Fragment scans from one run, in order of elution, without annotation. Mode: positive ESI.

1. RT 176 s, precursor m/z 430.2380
(187.0735,100.0%)
(129.1023,90.0%)
(199.1835,88.1%)
(186.0878,82.6%)
(86.0961,62.8%)
(101.0746,41.7%)
(212.0617,31.1%)
(204.0962,28.9%)
(84.0443,26.9%)
(228.1410,26.9%)
(254.1133,23.2%)
(129.1106,22.1%)
(253.1644,22.1%)
(188.0832,20.5%)
(413.1944,19.5%)
(204.1102,18.6%)
(168.1219,18.4%)
(339.0531,18.1%)

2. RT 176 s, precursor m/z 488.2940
(175.1194,100.0%)
(271.1859,48.0%)
(173.1302,41.0%)
(201.1229,36.0%)
(271.1721,35.6%)
(86.0969,33.8%)
(129.1041,32.8%)
(241.1009,32.3%)
(471.3011,26.4%)
(156.1110,20.1%)
(175.1296,17.1%)
(441.2808,16.4%)
(288.1999,14.0%)
(148.0571,13.7%)
(173.1229,12.8%)
(183.1032,12.2%)
(199.1978,12.2%)
(329.1818,12.0%)

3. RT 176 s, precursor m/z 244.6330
(156.1399,100.0%)
(200.0484,40.3%)
(172.0569,34.1%)
(144.0843,22.0%)
(114.0881,21.2%)
(158.1020,19.0%)
(201.1260,17.7%)
(99.0835,17.6%)
(114.0553,17.4%)
(128.1109,17.4%)
(100.0752,17.2%)
(158.0906,15.9%)
(86.1003,15.6%)
(165.0216,15.3%)
(124.1161,14.8%)
(185.1055,14.3%)
(110.0722,13.4%)
(73.0350,13.1%)

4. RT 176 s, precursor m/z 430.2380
(86.0974,100.0%)
(187.0750,82.0%)
(186.0844,81.0%)
(98.1000,66.6%)
(199.1773,53.4%)
(132.1000,47.8%)
(227.1512,44.6%)
(186.0948,44.2%)
(116.0790,40.8%)
(254.1322,40.2%)
(279.1669,40.2%)
(168.0691,38.6%)
(144.0629,35.9%)
(84.0418,34.2%)
(187.0655,32.2%)
(129.0983,32.1%)
(241.1517,31.0%)
(280.1772,29.9%)

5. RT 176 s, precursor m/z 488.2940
(175.1175,100.0%)
(271.1741,80.7%)
(129.1069,60.3%)
(201.1236,54.2%)
(271.1895,54.0%)
(173.1278,37.2%)
(243.1987,32.7%)
(261.1476,31.2%)
(397.1741,30.2%)
(244.1080,29.2%)
(407.1500,29.2%)
(187.0844,28.7%)
(443.1699,28.2%)
(304.0777,26.1%)
(184.0744,25.6%)
(298.1778,22.6%)
(308.9359,22.6%)
(135.0803,22.1%)

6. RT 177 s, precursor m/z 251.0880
(233.1084,100.0%)
(223.1239,17.1%)
(234.1495,13.8%)
(234.1172,11.8%)
(223.1165,9.8%)
(175.0909,8.0%)
(217.0874,7.5%)
(128.0542,7.1%)
(223.1359,5.0%)
(234.1409,5.0%)
(161.0966,4.9%)
(91.0562,4.5%)
(208.1218,4.5%)
(234.1089,4.4%)
(176.1104,4.3%)
(93.0695,4.2%)
(151.1037,4.2%)
(149.0597,4.0%)

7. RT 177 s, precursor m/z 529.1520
(517.2392,100.0%)
(383.0865,29.1%)
(453.0869,20.2%)
(518.2341,17.3%)
(383.1031,9.9%)
(454.1020,9.0%)
(518.2561,8.5%)
(484.1606,7.8%)
(384.0946,6.8%)
(176.0542,5.6%)
(338.1465,5.6%)
(286.1293,5.5%)
(160.0852,5.4%)
(230.1131,5.4%)
(455.0873,5.4%)
(453.1037,4.9%)
(233.0743,4.9%)
(341.0870,4.9%)

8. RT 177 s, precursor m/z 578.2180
(156.0768,100.0%)
(376.1615,52.7%)
(110.0709,36.5%)
(578.2152,14.1%)
(260.1140,13.5%)
(319.1452,12.4%)
(157.0890,11.8%)
(260.0994,9.1%)
(284.0418,9.0%)
(248.0876,7.8%)
(562.2220,6.9%)
(402.1382,6.8%)
(367.1891,6.7%)
(177.0985,6.3%)
(224.0531,6.3%)
(214.1030,6.1%)
(469.2132,6.1%)
(560.2402,6.0%)

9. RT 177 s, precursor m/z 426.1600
(150.0791,100.0%)
(184.0749,32.7%)
(104.1101,22.3%)
(295.1183,10.1%)
(247.1356,7.4%)
(188.1405,6.1%)
(252.0700,5.4%)
(94.0675,4.6%)
(231.1554,4.6%)
(141.0957,4.5%)
(156.0881,4.3%)
(202.0920,4.2%)
(239.0482,3.8%)
(289.1102,3.5%)
(116.0816,3.4%)
(119.0151,3.4%)
(186.0816,3.3%)
(309.1143,3.1%)

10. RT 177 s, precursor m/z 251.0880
(233.1089,100.0%)
(234.1113,51.2%)
(223.1258,47.9%)
(234.1552,29.7%)
(224.1208,13.8%)
(176.1064,12.8%)
(91.0550,12.4%)
(154.0647,11.3%)
(234.1405,10.6%)
(108.0809,10.0%)
(129.0362,9.9%)
(162.0616,9.5%)
(122.0912,9.4%)
(135.0790,8.9%)
(139.0571,8.9%)
(153.0705,8.7%)
(165.0942,8.7%)
(208.0988,8.1%)

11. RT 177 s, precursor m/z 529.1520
(517.2404,100.0%)
(518.2442,28.0%)
(383.0993,27.8%)
(383.0818,23.9%)
(453.0906,15.6%)
(384.0974,11.5%)
(494.2323,8.8%)
(171.1247,7.9%)
(294.0543,7.9%)
(472.2161,6.6%)
(472.2369,6.4%)
(181.1082,6.1%)
(519.2366,5.9%)
(497.1238,5.9%)
(454.0854,5.7%)
(305.1022,5.3%)
(337.1471,5.2%)
(297.0405,5.1%)

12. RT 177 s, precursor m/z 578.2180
(156.0761,100.0%)
(578.2260,49.4%)
(110.0706,24.6%)
(376.1600,19.8%)
(561.2194,14.3%)
(156.0850,13.9%)
(376.1751,11.5%)
(243.1068,9.0%)
(377.1701,8.3%)
(384.7309,7.8%)
(440.0613,7.3%)
(157.0788,6.8%)
(562.2388,6.7%)
(412.1445,6.0%)
(376.1437,5.8%)
(559.2596,5.7%)
(177.0674,5.6%)
(217.0331,5.6%)

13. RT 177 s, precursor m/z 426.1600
(150.0771,100.0%)
(104.1051,26.1%)
(184.0728,25.9%)
(295.1161,10.9%)
(348.1079,10.4%)
(247.1377,8.9%)
(104.1176,8.3%)
(86.1062,8.2%)
(324.2078,8.1%)
(184.0846,7.6%)
(283.0610,7.5%)
(294.1246,7.1%)
(325.2151,6.7%)
(140.0566,6.1%)
(334.1830,6.1%)
(289.0373,5.9%)
(165.0556,5.8%)
(279.1824,5.5%)

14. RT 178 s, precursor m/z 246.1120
(172.0509,100.0%)
(214.1257,63.3%)
(99.0828,57.0%)
(110.0727,31.0%)
(200.0446,28.3%)
(100.0822,23.6%)
(173.0582,20.2%)
(117.0510,19.3%)
(164.0719,18.7%)
(74.0597,16.0%)
(148.0954,15.5%)
(200.1385,15.5%)
(174.0911,15.3%)
(105.0728,15.0%)
(107.0587,15.0%)
(135.0790,14.1%)
(228.1405,13.3%)
(165.1077,12.6%)

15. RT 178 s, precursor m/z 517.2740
(300.1938,100.0%)
(147.0754,75.6%)
(187.1095,64.8%)
(218.1153,57.5%)
(159.1115,35.3%)
(86.0980,26.0%)
(185.1251,17.2%)
(130.0477,15.7%)
(177.0991,15.0%)
(201.0999,14.1%)
(517.2679,11.9%)
(201.0889,11.7%)
(228.1346,11.3%)
(184.0872,11.1%)
(147.0887,11.0%)
(159.1235,10.8%)
(247.1452,10.6%)
(387.1504,10.3%)

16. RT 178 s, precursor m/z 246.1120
(172.0511,100.0%)
(99.0792,38.6%)
(200.0480,33.2%)
(164.0705,17.0%)
(98.0936,14.9%)
(88.0400,13.7%)
(144.0552,13.7%)
(200.1054,12.7%)
(186.1323,12.0%)
(173.0666,10.9%)
(214.1192,10.7%)
(130.0609,10.4%)
(165.0774,9.9%)
(200.0390,9.7%)
(165.1095,9.4%)
(84.0839,8.7%)
(74.0570,8.3%)
(158.0844,8.3%)

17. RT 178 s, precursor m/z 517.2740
(300.1944,100.0%)
(187.1092,83.6%)
(147.0737,47.6%)
(218.1136,46.9%)
(147.0814,30.3%)
(216.1005,28.5%)
(253.1684,24.6%)
(201.0934,21.0%)
(159.1171,20.3%)
(473.1326,20.1%)
(130.0469,18.4%)
(212.0620,18.1%)
(171.1198,17.3%)
(331.1791,16.7%)
(173.1291,16.1%)
(379.1362,15.6%)
(258.1501,15.3%)
(159.1097,14.9%)

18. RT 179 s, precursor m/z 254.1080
(152.0724,100.0%)
(136.0778,34.5%)
(192.1416,31.2%)
(153.0842,29.5%)
(124.0762,24.9%)
(137.0837,20.3%)
(153.0726,14.8%)
(218.1209,14.6%)
(206.1228,14.4%)
(203.0925,11.0%)
(224.1544,10.8%)
(175.0946,10.5%)
(98.0675,10.4%)
(190.1231,10.2%)
(138.0623,10.1%)
(218.1107,9.9%)
(162.0860,9.6%)
(56.0516,9.0%)

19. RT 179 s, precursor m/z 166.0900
(84.9603,100.0%)
(121.0776,57.4%)
(151.0987,50.5%)
(136.0740,20.4%)
(137.0772,20.2%)
(108.0750,19.6%)
(122.0857,19.4%)
(80.0540,16.3%)
(120.0807,15.2%)
(136.0829,14.0%)
(108.0828,10.1%)
(94.0684,9.3%)
(91.0584,8.1%)
(116.0670,8.1%)
(152.0614,8.1%)
(138.1152,7.2%)
(120.0126,7.0%)
(141.0664,7.0%)

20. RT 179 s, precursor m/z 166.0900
(121.0798,100.0%)
(151.0990,74.7%)
(136.0745,43.7%)
(84.9641,25.2%)
(107.0695,20.8%)
(121.0723,20.5%)
(122.0810,19.9%)
(84.9589,19.1%)
(82.0713,18.8%)
(93.0595,17.4%)
(91.0542,16.6%)
(140.0569,16.3%)
(150.0960,16.0%)
(122.0865,12.1%)
(77.0421,10.9%)
(137.0856,10.7%)
(152.1031,9.3%)
(108.0678,8.7%)

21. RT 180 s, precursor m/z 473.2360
(120.0809,100.0%)
(146.0592,42.3%)
(242.1494,36.9%)
(133.0618,35.1%)
(157.1349,27.2%)
(148.0773,25.6%)
(114.1000,24.4%)
(313.2230,21.5%)
(173.1283,18.8%)
(192.1148,18.8%)
(273.1465,16.3%)
(157.0992,15.7%)
(241.1155,13.9%)
(142.0607,13.5%)
(185.1048,12.7%)
(129.1072,12.3%)
(331.1287,11.9%)
(72.0930,11.5%)

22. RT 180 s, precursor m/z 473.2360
(120.0812,100.0%)
(133.0608,55.2%)
(242.1521,42.3%)
(129.1025,26.8%)
(185.1294,21.9%)
(148.0760,21.8%)
(70.0712,19.6%)
(103.0532,18.7%)
(304.1424,16.5%)
(429.0625,16.2%)
(146.0642,15.7%)
(215.1155,15.2%)
(314.2264,15.2%)
(229.1331,14.4%)
(285.1655,14.2%)
(327.1090,14.2%)
(258.1010,13.9%)
(148.0830,13.9%)

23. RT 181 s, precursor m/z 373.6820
(102.0569,100.0%)
(241.0593,84.0%)
(225.1758,67.7%)
(253.1657,67.1%)
(147.0791,66.0%)
(327.2198,54.6%)
(171.1165,53.2%)
(129.0681,51.6%)
(356.1609,46.5%)
(177.0527,43.9%)
(327.2087,40.6%)
(143.1266,38.8%)
(115.0876,37.6%)
(175.0721,33.9%)
(86.0954,32.5%)
(143.1157,32.3%)
(133.0618,31.0%)
(157.0680,29.5%)

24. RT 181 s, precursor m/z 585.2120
(221.0922,100.0%)
(243.1129,49.0%)
(344.1250,47.5%)
(269.0966,24.4%)
(120.0813,19.0%)
(124.0405,17.1%)
(222.0971,8.1%)
(345.1297,8.0%)
(445.1726,7.3%)
(525.2018,4.7%)
(146.0599,4.7%)
(270.1041,4.4%)
(539.0949,2.8%)
(299.1099,2.8%)
(525.2415,2.5%)
(164.0688,2.4%)
(153.0655,2.3%)
(440.1367,2.3%)

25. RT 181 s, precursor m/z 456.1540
(114.0550,100.0%)
(270.1138,83.9%)
(257.0934,76.8%)
(229.0980,71.6%)
(174.1558,62.7%)
(456.1599,56.7%)
(165.0547,37.6%)
(136.0736,33.6%)
(324.1633,32.8%)
(184.0834,29.5%)
(224.1171,28.1%)
(147.0449,26.1%)
(212.0748,25.1%)
(160.0715,24.1%)
(118.0531,21.9%)
(178.1231,20.4%)
(214.0936,18.8%)
(146.0708,17.5%)

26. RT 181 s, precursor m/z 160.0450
(117.0601,100.0%)
(77.0406,30.2%)
(115.0534,24.4%)
(132.0856,22.2%)
(118.0639,18.6%)
(145.0928,18.4%)
(91.0527,17.9%)
(146.0864,17.7%)
(89.0428,17.2%)
(118.0515,15.3%)
(118.0761,15.1%)
(145.0866,15.0%)
(144.0799,14.9%)
(130.0654,11.6%)
(91.0611,11.1%)
(105.0389,10.6%)
(132.0772,9.7%)
(144.0405,9.0%)

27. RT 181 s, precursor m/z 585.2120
(221.0927,100.0%)
(344.1258,61.0%)
(243.1132,46.7%)
(120.0819,16.9%)
(243.1224,14.7%)
(269.0906,14.2%)
(124.0372,12.8%)
(345.1307,8.3%)
(124.0449,7.6%)
(96.0470,6.5%)
(164.0755,4.2%)
(501.2799,3.5%)
(222.0943,3.1%)
(146.0633,3.0%)
(525.2082,2.8%)
(203.0845,2.6%)
(120.0737,2.5%)
(345.1448,2.5%)

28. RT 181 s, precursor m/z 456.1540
(114.0560,100.0%)
(165.0612,32.8%)
(145.0566,29.6%)
(184.0734,29.0%)
(187.0680,25.8%)
(212.0747,19.8%)
(270.1211,19.4%)
(229.1088,17.3%)
(444.7743,17.3%)
(258.1014,16.3%)
(300.1084,16.3%)
(174.0794,15.4%)
(301.1150,15.0%)
(318.1341,14.0%)
(136.0742,13.8%)
(366.1253,13.3%)
(174.0701,13.1%)
(109.0279,12.1%)

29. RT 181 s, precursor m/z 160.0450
(117.0567,100.0%)
(145.0882,75.1%)
(144.0811,72.4%)
(118.0622,63.3%)
(77.0398,59.1%)
(77.0449,54.8%)
(105.0711,50.8%)
(116.0557,47.6%)
(145.0792,42.2%)
(117.0661,41.1%)
(131.0703,37.8%)
(130.0632,30.4%)
(144.0466,27.0%)
(132.0803,26.5%)
(124.8979,23.2%)
(142.0403,15.7%)
(147.0121,14.6%)
(106.0646,14.1%)

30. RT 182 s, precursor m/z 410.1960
(340.1996,100.0%)
(237.1236,94.5%)
(177.0860,90.8%)
(364.2235,85.6%)
(251.1011,81.6%)
(256.1083,81.6%)
(392.2060,81.6%)
(159.0857,80.3%)
(181.0990,75.6%)
(184.0751,73.7%)
(348.2238,72.4%)
(277.1223,69.8%)
(263.0844,68.4%)
(294.1895,67.2%)
(300.1625,67.1%)
(93.0381,64.5%)
(128.0727,64.5%)
(167.0831,64.5%)

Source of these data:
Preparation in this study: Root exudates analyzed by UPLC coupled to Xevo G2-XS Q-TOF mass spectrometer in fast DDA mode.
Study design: Root exudates of about 19 cover crop species were profiled by untapped LC-MS/MS in data-dependent acquisition mode. Each species has about three replicates, alongside pooled QC and blank samples. The design supports comparing exudate profiles between species.
Run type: pooled QC
Study: CoverCrop RootExudates LCMS/MS DDA
